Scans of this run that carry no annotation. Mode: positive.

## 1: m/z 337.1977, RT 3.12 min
111.0826[3] 123.0802[4] 145.0850[3] 153.0177[3] 200.0911[4] 210.1251[3] 248.1226[3] 303.1307[3] 319.0558[3] 319.1820[3] 321.1665[3] 335.1369[5] 335.1861[23] 337.1980[100]

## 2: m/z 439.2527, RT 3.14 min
89.0585[100] 133.0845[71] 144.0770[38] 155.0993[15] 166.0891[36] 177.1120[33] 188.1030[39] 199.1288[11] 210.1171[25] 221.1379[10] 232.1312[12] 243.1515[8] 437.2473[30] 439.2581[21]

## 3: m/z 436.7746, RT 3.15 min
80.0523[20] 89.0575[100] 133.0854[94] 144.0788[38] 166.0889[51] 177.1136[61] 181.0492[26] 188.1021[59] 199.1299[32] 221.1375[48] 265.1692[14] 399.1149[12] 428.2630[22] 435.2365[84]

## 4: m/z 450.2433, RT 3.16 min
89.0575[8] 133.0869[10] 177.1124[9] 188.1038[6] 210.1138[6] 232.1292[5] 249.1481[6] 251.1255[8] 251.1609[6] 439.2535[5] 447.2365[16] 447.7311[14] 448.2415[7] 450.2445[100]

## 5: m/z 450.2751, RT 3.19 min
80.0527[12] 87.0425[8] 89.0585[77] 102.0675[19] 124.0811[15] 133.0856[100] 146.0945[22] 155.0989[43] 168.1048[10] 177.1124[77] 199.1256[22] 221.1391[32] 243.1538[15] 265.1658[9]

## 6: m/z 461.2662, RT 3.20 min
87.0427[17] 89.0578[83] 133.0851[100] 144.0761[37] 155.0993[24] 166.0895[45] 177.1120[51] 188.1044[29] 210.1160[43] 221.1368[26] 232.1265[21] 243.1556[13] 254.1411[12] 461.2707[16]

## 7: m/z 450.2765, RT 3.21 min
80.0537[11] 89.0583[75] 102.0670[27] 111.0733[8] 124.0836[15] 133.0857[100] 146.0970[11] 155.0998[31] 164.1060[7] 168.1069[10] 177.1124[58] 199.1257[16] 221.1396[37] 249.1454[9]

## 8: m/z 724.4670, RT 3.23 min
87.0423[14] 89.0571[51] 133.0865[72] 189.0909[20] 351.2104[41] 365.1899[30] 367.2034[20] 381.1772[17] 383.2105[17] 407.2103[14] 499.1964[18] 707.4569[19] 708.4437[18] 724.4676[100]

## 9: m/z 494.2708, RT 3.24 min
89.0592[7] 133.0851[8] 144.0726[6] 166.0889[4] 177.1104[3] 188.1001[5] 210.1201[5] 232.1334[4] 483.2752[7] 483.7891[5] 491.2632[13] 491.7675[9] 492.2645[8] 494.2681[100]

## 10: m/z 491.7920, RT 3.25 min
89.0576[100] 133.0831[93] 144.0751[44] 155.0983[24] 166.0922[69] 177.1095[73] 210.1149[23] 221.1360[26] 232.1324[56] 251.0804[26] 276.1525[26] 472.2929[23] 483.2774[48] 483.7832[40]

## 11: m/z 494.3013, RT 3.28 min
87.0429[8] 89.0584[77] 102.0669[20] 124.0816[14] 133.0849[100] 134.0912[7] 146.0931[15] 155.0988[36] 177.1118[66] 199.1262[25] 221.1382[26] 243.1513[12] 265.1684[8] 491.2555[9]

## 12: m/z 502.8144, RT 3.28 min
89.0581[92] 133.0854[100] 144.0770[32] 155.1019[18] 166.0908[33] 177.1133[42] 188.1035[31] 199.1339[15] 210.1144[13] 221.1370[23] 232.1295[17] 243.1530[27] 265.1638[13] 501.2576[27]

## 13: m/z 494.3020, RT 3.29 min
80.0535[14] 87.0431[19] 89.0583[61] 102.0667[12] 111.0755[13] 124.0825[11] 133.0858[100] 155.0988[40] 168.1070[13] 177.1129[71] 199.1262[25] 221.1378[30] 243.1496[11] 491.2269[12]

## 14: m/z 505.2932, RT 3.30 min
89.0582[82] 133.0856[100] 134.0920[26] 144.0769[40] 166.0922[83] 177.1111[67] 188.1030[67] 210.1147[19] 221.1309[21] 232.1302[48] 249.1505[21] 280.1470[24] 397.2565[17] 505.2893[24]

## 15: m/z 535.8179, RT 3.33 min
89.0568[24] 133.0862[100] 144.0768[57] 166.0917[37] 177.1113[26] 210.1172[37] 232.1330[30] 244.1297[21] 277.1424[28] 347.1663[20] 525.3322[22] 527.3091[64] 527.8031[54] 533.8391[22]

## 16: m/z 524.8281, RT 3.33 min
89.0575[100] 133.0840[53] 144.0770[46] 166.0904[26] 177.1124[59] 188.1023[48] 210.1156[23] 221.1386[42] 232.1313[19] 254.1428[27] 507.2640[17] 522.2747[18] 523.2592[51] 523.3105[18]

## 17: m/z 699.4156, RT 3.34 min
129.0695[2] 151.0434[4] 163.0790[2] 174.0719[2] 177.0898[3] 181.0492[12] 325.2029[2] 352.2119[3] 395.2395[2] 409.2103[2] 456.1567[2] 696.3973[4] 697.3671[2] 699.4144[100]

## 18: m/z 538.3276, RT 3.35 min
80.0525[15] 87.0431[11] 89.0580[81] 102.0662[15] 124.0797[10] 133.0849[100] 146.0947[11] 155.1001[54] 177.1123[80] 199.1262[39] 221.1385[42] 243.1532[13] 265.1663[11] 535.2885[13]

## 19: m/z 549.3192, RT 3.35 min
80.0528[13] 89.0583[100] 133.0855[70] 144.0774[39] 166.0915[62] 177.1109[54] 188.1039[25] 199.1247[15] 210.1177[39] 221.1389[29] 232.1284[31] 254.1417[21] 295.1515[13] 547.2836[15]

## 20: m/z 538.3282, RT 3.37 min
89.0587[100] 133.0852[78] 155.1026[75] 177.1119[86] 199.1244[36] 201.0954[61] 210.1018[61] 221.1398[51] 229.0747[36] 247.0849[33] 269.1431[50] 364.2053[46] 401.1826[38] 535.2979[35]

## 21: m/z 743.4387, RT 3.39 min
89.0604[2] 177.1179[2] 184.0699[2] 293.1756[2] 383.2032[3] 417.1616[2] 530.7909[2] 561.2333[2] 732.4187[4] 740.2480[2] 741.3742[2] 741.4174[4] 741.9225[3] 743.4391[100]

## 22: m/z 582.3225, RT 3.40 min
89.0571[7] 133.0857[8] 177.1117[4] 184.0734[19] 232.1319[4] 254.1417[5] 276.1564[4] 339.1252[4] 571.3347[10] 571.8294[6] 579.3177[12] 579.8490[13] 580.3440[10] 582.3221[100]

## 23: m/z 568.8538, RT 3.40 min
87.0423[7] 89.0583[17] 124.9978[6] 133.0868[20] 144.0746[8] 155.0952[8] 166.0920[10] 177.1134[23] 184.0730[100] 188.1027[12] 210.1173[12] 221.1394[10] 232.1296[6] 567.3083[16]

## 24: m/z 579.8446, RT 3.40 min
89.0583[56] 133.0865[89] 177.1123[67] 184.0730[35] 188.1029[62] 221.1396[39] 232.1324[35] 276.1505[43] 568.8497[28] 571.3342[94] 571.8479[39] 577.3162[36] 577.3495[27] 579.8405[100]

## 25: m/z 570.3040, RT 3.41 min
89.0573[16] 131.0710[6] 133.0871[11] 144.0770[5] 155.0977[6] 166.0887[7] 177.1130[9] 184.0731[100] 185.0746[10] 188.1026[12] 254.1446[7] 567.3180[16] 568.3437[7] 570.3047[69]

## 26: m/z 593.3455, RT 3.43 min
87.0413[21] 89.0586[100] 133.0869[88] 166.0881[26] 177.1131[53] 188.1034[47] 199.1253[35] 210.1156[37] 221.1366[29] 232.1300[39] 243.1548[17] 254.1422[40] 276.1532[15] 593.3395[34]

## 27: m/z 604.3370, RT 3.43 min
89.0587[7] 133.0836[7] 177.1088[5] 188.1069[4] 210.1178[7] 232.1313[4] 254.1414[7] 276.1554[3] 593.3462[7] 593.8423[7] 601.3296[9] 601.8568[15] 602.3557[12] 604.3348[100]

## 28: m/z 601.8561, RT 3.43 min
89.0575[48] 133.0866[57] 166.0895[36] 177.1092[86] 189.0468[19] 232.1359[21] 233.0687[21] 391.2026[27] 593.3480[69] 593.8520[23] 598.3632[23] 599.3776[20] 599.8683[21] 601.8484[100]

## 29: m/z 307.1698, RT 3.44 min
107.0479[47] 119.0862[5] 121.0641[8] 131.0491[61] 132.0525[11] 133.0646[16] 147.0784[9] 159.0806[10] 171.0777[5] 173.0956[20] 187.1118[22] 189.1294[5] 213.1263[12] 307.1711[100]

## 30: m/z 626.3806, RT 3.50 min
89.0590[14] 133.0840[12] 177.1128[16] 184.0714[4] 199.1279[6] 221.1422[6] 243.1534[7] 394.9736[4] 541.0078[6] 559.0185[5] 622.0284[6] 623.0308[100] 623.3048[4] 624.0375[29]

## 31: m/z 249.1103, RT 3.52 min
127.0365[16] 137.1382[11] 142.9940[9] 143.0858[8] 155.0547[9] 157.0688[10] 177.1611[8] 201.0202[13] 201.0834[8] 216.1087[10] 219.1116[14] 238.8037[8] 247.0846[9] 249.1116[100]

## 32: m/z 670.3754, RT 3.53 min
133.0855[7] 144.0794[5] 177.1121[6] 181.0502[5] 184.0725[8] 221.1453[5] 325.1057[5] 659.3796[11] 667.3135[5] 667.3585[7] 667.9030[15] 668.3091[6] 668.3978[18] 670.3766[100]

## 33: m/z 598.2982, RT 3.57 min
86.0951[2] 89.0586[5] 124.9990[6] 184.0737[100] 185.0761[9] 295.1904[2] 299.1103[3] 313.1003[2] 595.3166[6] 595.3574[15] 596.2985[2] 596.3621[9] 598.2985[59]

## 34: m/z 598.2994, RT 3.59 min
124.9984[5] 133.0821[4] 139.0369[4] 177.1150[3] 184.0728[100] 185.0780[9] 186.0771[6] 189.0943[3] 375.1289[3] 500.2799[3] 595.3613[25] 596.3158[5] 596.3486[9] 598.3001[84]

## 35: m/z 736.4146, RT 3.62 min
89.0579[12] 177.1098[15] 184.0727[17] 210.1097[13] 221.1362[13] 351.2159[27] 388.1680[16] 405.1928[14] 407.2050[17] 725.9437[15] 733.9029[14] 733.9330[15] 734.4298[25] 736.4083[100]

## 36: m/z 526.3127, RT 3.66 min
89.0578[100] 133.0867[53] 144.0764[37] 166.0920[60] 173.0949[20] 177.1134[28] 188.1052[18] 199.1285[28] 210.1215[33] 349.1751[21] 479.2485[20] 523.2650[30] 523.2985[47] 524.2858[21]

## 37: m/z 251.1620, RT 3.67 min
95.0834[6] 105.0476[5] 116.9318[7] 125.0943[7] 129.0516[5] 147.1164[8] 187.1067[6] 189.1177[6] 192.0869[6] 206.1183[6] 207.0829[5] 233.1175[6] 233.1649[6] 251.1640[100]

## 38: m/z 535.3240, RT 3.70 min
80.0522[15] 89.0582[100] 102.0663[35] 124.0796[25] 133.0849[70] 146.0920[16] 155.0999[20] 168.1015[12] 177.1123[64] 199.1270[30] 210.1145[12] 221.1366[14] 533.2761[32] 533.3055[28]

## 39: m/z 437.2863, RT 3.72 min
99.0408[5] 131.0846[5] 133.0852[7] 155.0966[7] 175.1057[5] 195.0974[5] 209.1177[4] 276.1580[4] 377.2239[4] 419.2785[5] 435.1684[5] 435.2363[62] 435.2700[49] 437.2864[100]

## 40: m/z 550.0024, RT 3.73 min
87.0397[26] 89.0585[60] 102.0651[50] 124.0795[63] 133.0854[84] 150.0668[23] 155.0983[69] 177.1134[100] 184.0756[22] 199.1300[40] 221.1435[49] 335.1830[35] 547.3023[81] 548.2849[35]

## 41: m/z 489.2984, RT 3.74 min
87.0447[39] 89.0585[100] 133.0872[35] 151.0854[36] 166.0916[78] 180.1040[45] 188.1014[54] 210.1190[40] 221.1548[38] 287.0862[38] 372.6953[37] 417.3030[35] 486.2725[50] 487.3152[59]

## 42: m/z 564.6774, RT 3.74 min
80.0508[10] 87.0431[12] 89.0585[65] 102.0667[30] 124.0813[12] 133.0868[100] 146.0934[38] 155.0997[36] 168.1080[26] 177.1122[81] 199.1232[20] 221.1402[36] 265.1675[10] 267.1554[10]

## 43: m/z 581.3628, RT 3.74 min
89.0579[16] 133.0868[20] 134.0876[13] 137.0637[13] 166.0897[20] 177.1130[27] 184.0734[89] 185.0763[12] 199.1263[13] 210.1156[15] 463.2666[19] 578.3304[15] 579.2791[19] 579.3461[100]

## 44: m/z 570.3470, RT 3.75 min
89.0587[90] 111.0766[22] 133.0850[99] 155.0981[21] 166.0919[42] 177.1096[40] 210.1190[20] 221.1405[43] 232.1310[18] 235.1628[28] 243.1551[26] 343.1181[22] 567.3173[100] 568.3026[19]

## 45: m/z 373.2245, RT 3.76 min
83.0844[19] 93.0687[16] 125.0959[21] 127.1119[12] 155.1060[11] 163.0807[11] 175.1434[11] 184.1144[12] 237.1537[14] 251.1707[12] 309.2082[16] 371.1812[13] 371.2072[12] 373.2251[100]

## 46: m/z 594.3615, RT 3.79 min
89.0576[63] 102.0672[20] 124.0800[20] 133.0852[81] 155.0994[45] 168.1091[14] 177.1125[100] 184.0734[16] 199.1310[20] 221.1356[28] 243.1499[14] 276.1563[21] 591.2487[15] 591.3129[32]

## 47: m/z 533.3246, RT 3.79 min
89.0572[92] 117.0885[35] 133.0827[100] 173.0975[69] 181.0458[50] 188.1059[38] 199.0880[34] 217.1227[36] 298.1451[38] 349.1632[32] 477.3252[40] 513.2823[36] 531.2289[32] 531.2721[63]

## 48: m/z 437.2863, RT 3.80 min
125.0992[3] 133.0868[3] 155.0998[2] 217.1393[4] 275.1467[2] 377.2247[4] 417.2195[3] 417.2529[4] 418.2481[3] 419.2526[2] 419.2745[3] 435.2380[26] 435.2712[31] 437.2861[100]

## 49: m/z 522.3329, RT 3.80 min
89.0605[100] 90.0611[31] 124.0786[39] 127.0794[45] 133.0696[30] 133.0887[68] 162.1029[27] 175.0782[37] 351.2400[30] 378.1921[27] 519.2898[95] 520.2838[39] 520.3069[41] 520.3483[63]

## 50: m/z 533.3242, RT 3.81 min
87.0427[23] 89.0569[75] 124.0151[27] 133.0851[30] 139.0750[28] 199.0997[32] 248.1431[24] 249.1458[23] 335.1810[27] 519.2690[23] 519.3323[23] 530.2914[28] 531.2634[100] 531.3342[26]

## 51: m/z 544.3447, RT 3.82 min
83.0484[25] 133.0865[100] 147.1022[20] 153.0962[27] 161.0966[21] 177.1131[48] 189.1545[20] 206.1339[22] 207.1120[21] 221.1578[22] 235.1513[23] 391.2120[22] 423.2210[19] 542.3001[30]

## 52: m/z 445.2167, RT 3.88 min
93.0670[64] 95.0461[67] 165.0580[58] 171.1051[59] 189.0498[58] 227.1303[85] 275.1230[55] 393.2646[59] 411.2612[100] 415.1643[78] 427.2827[63] 443.2280[86] 443.2585[75] 445.2232[82]

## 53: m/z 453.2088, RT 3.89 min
95.0481[7] 139.0733[5] 209.0794[11] 245.1472[6] 251.1245[10] 309.1689[7] 335.1827[22] 393.2238[13] 415.2472[6] 433.2540[9] 450.2526[9] 451.1860[7] 451.2667[100] 453.2134[58]

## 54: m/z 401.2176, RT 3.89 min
97.0999[9] 157.0828[12] 171.1019[9] 175.0991[13] 175.1404[11] 181.1235[9] 210.0961[10] 213.1133[14] 227.1311[19] 232.1077[10] 267.1002[9] 317.0933[9] 365.2450[10] 401.2214[100]

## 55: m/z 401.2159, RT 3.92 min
125.0940[11] 157.0825[10] 158.0925[9] 165.0855[8] 171.1011[12] 185.0823[9] 211.1223[8] 213.1111[10] 227.1315[12] 347.2059[9] 357.0005[10] 365.2745[11] 366.9962[11] 401.2219[100]

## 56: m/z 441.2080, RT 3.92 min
89.0564[7] 99.0290[7] 102.0685[7] 124.0846[7] 125.0576[6] 139.0762[14] 145.0993[9] 179.1124[10] 207.1011[6] 245.1381[7] 395.2162[8] 439.1981[8] 439.2323[28] 441.2096[100]

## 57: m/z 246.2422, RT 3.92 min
97.0647[9] 147.0563[8] 176.0770[7] 181.0702[8] 183.9956[8] 189.1210[7] 195.1020[7] 209.1168[7] 226.1778[11] 227.1115[7] 233.0971[7] 234.0938[7] 235.1320[8] 246.2439[100]

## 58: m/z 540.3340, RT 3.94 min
89.0577[23] 102.0669[30] 124.0846[10] 125.0930[11] 133.0904[38] 173.1005[10] 175.0988[11] 199.1273[17] 221.1377[23] 485.3163[11] 537.2803[14] 537.3349[100] 538.3049[20] 538.3436[34]

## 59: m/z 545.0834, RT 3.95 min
89.0581[37] 102.0675[23] 109.1008[14] 124.0786[24] 127.1104[16] 133.0865[100] 145.0985[17] 146.0934[25] 153.0901[14] 155.1037[34] 173.0984[15] 177.1132[37] 243.1529[18] 542.3103[27]

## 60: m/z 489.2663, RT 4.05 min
121.0990[38] 125.0901[39] 135.1197[28] 151.0760[42] 161.0622[37] 171.1031[29] 177.1113[30] 191.1339[33] 283.1508[52] 290.1573[29] 301.1722[46] 433.2500[31] 453.2543[61] 471.2608[100]

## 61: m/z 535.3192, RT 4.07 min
80.0520[8] 89.0582[24] 124.0808[11] 133.0875[23] 143.1039[11] 177.1095[23] 210.1158[10] 237.1364[10] 333.2045[9] 399.1471[9] 519.3306[22] 533.2729[36] 533.3127[72] 535.3233[100]

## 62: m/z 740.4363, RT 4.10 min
165.0897[6] 184.0737[100] 185.0793[8] 249.1111[6] 333.2063[6] 409.2515[5] 413.1942[5] 464.2681[5] 518.6619[5] 543.3210[5] 705.4279[5] 737.4001[4] 738.4709[5] 740.4370[35]

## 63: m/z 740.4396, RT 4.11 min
124.9995[13] 139.0785[8] 184.0732[100] 185.0780[12] 229.1480[7] 245.1406[7] 275.1516[7] 471.1911[8] 622.3229[10] 722.4222[7] 737.4017[14] 738.4057[9] 738.4498[11] 740.4376[86]

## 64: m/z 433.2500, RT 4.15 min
125.0934[19] 133.0850[15] 171.1007[19] 189.1099[23] 227.1294[71] 245.1375[83] 246.1422[17] 295.1808[11] 397.2209[27] 415.2345[70] 417.2216[11] 431.2021[20] 431.2391[29] 433.2527[100]

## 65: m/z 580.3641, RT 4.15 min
103.0733[10] 133.0863[24] 166.0889[13] 177.1120[17] 179.0672[12] 189.0569[10] 279.1650[16] 307.1828[12] 363.2097[11] 463.2639[11] 519.3010[14] 563.3479[12] 577.3370[100] 578.3427[28]

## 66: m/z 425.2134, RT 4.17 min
123.1094[13] 143.1032[17] 149.0594[11] 153.0909[11] 184.0765[16] 214.0227[11] 215.1303[11] 265.1797[12] 268.1187[14] 388.2558[14] 422.2669[13] 423.2015[30] 423.2596[20] 425.2155[100]

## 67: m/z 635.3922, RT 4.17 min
89.0565[23] 99.0398[24] 127.0736[23] 144.0771[23] 161.0939[24] 184.0807[23] 249.1418[31] 415.2349[19] 429.2445[23] 577.3145[24] 621.5419[19] 631.8613[23] 632.3383[21] 633.3613[100]

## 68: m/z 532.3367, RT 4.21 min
89.0588[46] 133.0878[79] 137.0606[42] 177.1080[58] 183.1362[47] 245.1462[78] 271.0843[43] 291.1576[100] 377.1948[67] 391.2021[48] 529.2313[74] 529.2755[56] 529.3453[47] 530.3311[68]

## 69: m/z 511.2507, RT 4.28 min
99.0425[17] 153.0903[17] 183.0976[14] 194.1230[11] 207.1010[17] 209.1174[15] 307.1992[11] 424.2237[11] 461.3304[15] 493.3180[16] 508.2171[11] 509.2682[45] 509.3102[33] 511.2521[100]

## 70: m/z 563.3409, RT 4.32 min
127.0772[14] 133.0914[16] 160.0949[14] 174.0938[14] 183.0968[13] 265.1353[13] 293.1695[13] 407.2447[16] 447.2624[16] 465.2881[14] 527.3271[16] 544.3221[13] 560.9794[19] 561.3314[100]

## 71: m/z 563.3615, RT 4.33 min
193.0340[5] 209.1186[6] 245.0674[5] 293.1372[6] 315.1898[7] 351.1810[6] 389.2229[5] 503.2998[5] 505.2865[6] 545.3150[5] 560.6526[6] 561.3383[55] 561.4121[6] 563.3538[100]

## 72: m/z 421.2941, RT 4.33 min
135.0798[11] 181.0821[12] 200.1134[8] 213.0616[8] 249.1100[9] 282.1309[8] 288.1635[11] 307.1413[10] 361.2384[19] 401.2627[12] 403.2796[13] 405.2805[10] 419.2440[78] 419.2736[100]

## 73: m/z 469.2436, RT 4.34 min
89.0588[18] 133.0885[14] 173.1283[15] 225.1108[26] 257.1560[15] 265.1767[16] 301.9232[14] 435.2762[15] 437.2807[14] 466.2538[21] 467.2247[34] 467.2616[25] 467.3080[16] 469.2426[100]

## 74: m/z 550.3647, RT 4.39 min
89.0559[21] 99.0414[21] 127.0757[20] 133.0817[21] 173.1183[24] 184.0748[65] 213.1155[20] 291.1524[22] 383.2096[25] 533.3008[21] 547.3125[43] 547.3630[100] 548.3294[27] 548.3531[35]

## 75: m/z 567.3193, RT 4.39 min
193.1231[4] 197.1186[5] 227.1270[4] 251.1251[13] 265.1493[4] 267.1563[6] 312.1582[6] 411.2450[5] 449.2454[4] 513.2810[4] 564.3599[23] 565.3010[16] 565.3693[100] 565.4535[4]

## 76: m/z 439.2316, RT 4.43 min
139.1052[7] 163.0649[6] 163.1126[12] 217.1406[10] 227.1314[9] 233.1473[7] 251.1433[7] 261.1549[7] 290.1581[9] 422.1386[7] 436.2779[26] 437.2044[14] 437.2505[34] 439.2297[100]

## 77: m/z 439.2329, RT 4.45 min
139.1098[5] 159.0646[4] 165.0880[7] 173.1361[4] 183.0979[5] 219.1233[5] 246.1401[6] 250.1514[4] 294.1196[8] 312.1271[6] 407.2899[4] 436.2665[12] 437.2597[23] 439.2312[100]

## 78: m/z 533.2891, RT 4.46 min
161.0991[32] 172.1065[23] 245.1393[20] 333.2124[23] 335.1833[23] 373.1931[19] 387.2575[20] 388.2438[20] 419.2549[31] 515.3049[24] 517.3070[20] 519.3341[22] 531.2950[100] 531.3689[23]

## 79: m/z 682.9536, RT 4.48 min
97.1003[62] 163.1135[83] 184.0706[60] 257.1675[55] 377.1869[56] 379.2049[62] 485.1944[60] 679.3916[60] 679.4183[73] 679.9178[99] 681.3050[77] 681.3310[94] 681.3998[99] 681.4398[100]

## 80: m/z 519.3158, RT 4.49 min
89.0605[37] 133.0960[15] 183.0997[15] 199.0682[18] 239.1348[15] 240.1489[14] 345.2148[23] 359.2083[22] 359.2313[21] 373.2192[25] 501.3140[32] 503.2827[16] 503.3348[19] 517.3062[100]

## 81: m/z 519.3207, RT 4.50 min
121.0998[8] 133.0863[8] 143.1090[11] 183.1053[9] 213.1090[8] 217.1427[8] 373.2200[11] 387.2413[8] 445.2467[8] 483.2791[8] 499.3219[8] 501.3128[15] 517.3087[54] 519.3254[100]

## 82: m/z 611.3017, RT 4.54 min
89.0588[18] 125.0960[10] 133.0846[9] 151.0741[11] 153.0872[10] 161.0965[11] 181.1215[10] 191.1043[11] 347.1505[11] 455.1662[10] 608.3436[32] 609.3484[46] 609.6873[11] 611.3025[100]

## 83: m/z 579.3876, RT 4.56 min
89.0569[12] 127.0762[8] 133.0853[13] 161.0951[8] 177.1140[14] 227.1275[11] 235.1343[10] 305.1638[9] 463.2263[11] 463.2663[14] 576.3202[13] 576.8442[9] 577.2620[12] 577.3293[100]

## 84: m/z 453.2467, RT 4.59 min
85.0644[7] 125.0957[11] 133.0873[10] 183.1035[8] 205.0181[8] 209.1148[9] 259.2006[6] 381.2386[8] 387.2104[7] 413.2686[7] 437.2492[7] 451.2330[9] 451.2710[26] 453.2456[100]

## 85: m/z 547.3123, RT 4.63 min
125.0953[49] 133.0840[52] 195.1160[32] 223.1367[29] 227.1273[44] 245.1360[30] 269.1714[24] 341.1964[30] 359.2050[45] 387.1974[30] 387.2481[39] 511.3034[32] 529.3019[93] 545.3428[100]

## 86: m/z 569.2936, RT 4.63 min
124.0790[16] 133.0850[14] 167.1073[15] 173.1127[13] 175.1132[12] 193.1248[13] 355.2219[10] 399.2465[9] 553.3336[16] 566.3300[13] 566.3665[22] 567.3124[28] 567.3591[14] 569.2927[100]

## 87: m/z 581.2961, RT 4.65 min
89.0588[22] 115.0754[9] 133.0867[25] 137.0918[10] 191.1302[9] 227.1295[9] 363.2118[10] 379.2080[9] 395.2133[10] 463.2716[11] 578.3261[14] 579.2745[9] 579.3495[100] 581.2971[45]

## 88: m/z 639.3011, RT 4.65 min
85.0634[15] 89.0557[52] 133.0894[20] 177.1147[23] 209.1171[20] 337.1874[19] 381.1385[17] 451.2379[15] 601.3463[15] 621.4120[16] 636.3782[28] 637.3398[49] 637.3867[53] 639.2984[100]

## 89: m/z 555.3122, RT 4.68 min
133.0865[9] 145.0997[7] 167.1083[7] 210.1215[6] 249.1483[8] 381.2203[7] 395.2333[7] 409.2222[7] 521.3459[8] 535.3335[7] 552.3207[12] 553.2693[13] 553.3350[11] 555.3165[100]

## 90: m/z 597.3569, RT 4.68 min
115.0716[14] 133.0864[28] 147.1055[13] 177.1091[15] 197.1322[11] 307.1795[11] 350.1796[14] 578.3772[13] 579.3629[11] 594.3182[16] 594.3676[17] 595.2830[25] 595.3386[97] 597.3591[100]

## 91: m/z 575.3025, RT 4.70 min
125.0955[41] 133.0855[38] 157.0835[34] 171.0974[46] 189.1145[37] 213.1118[75] 227.1274[87] 369.1916[36] 383.2095[69] 387.2014[67] 401.2162[90] 539.2909[49] 557.2960[100] 573.3164[69]
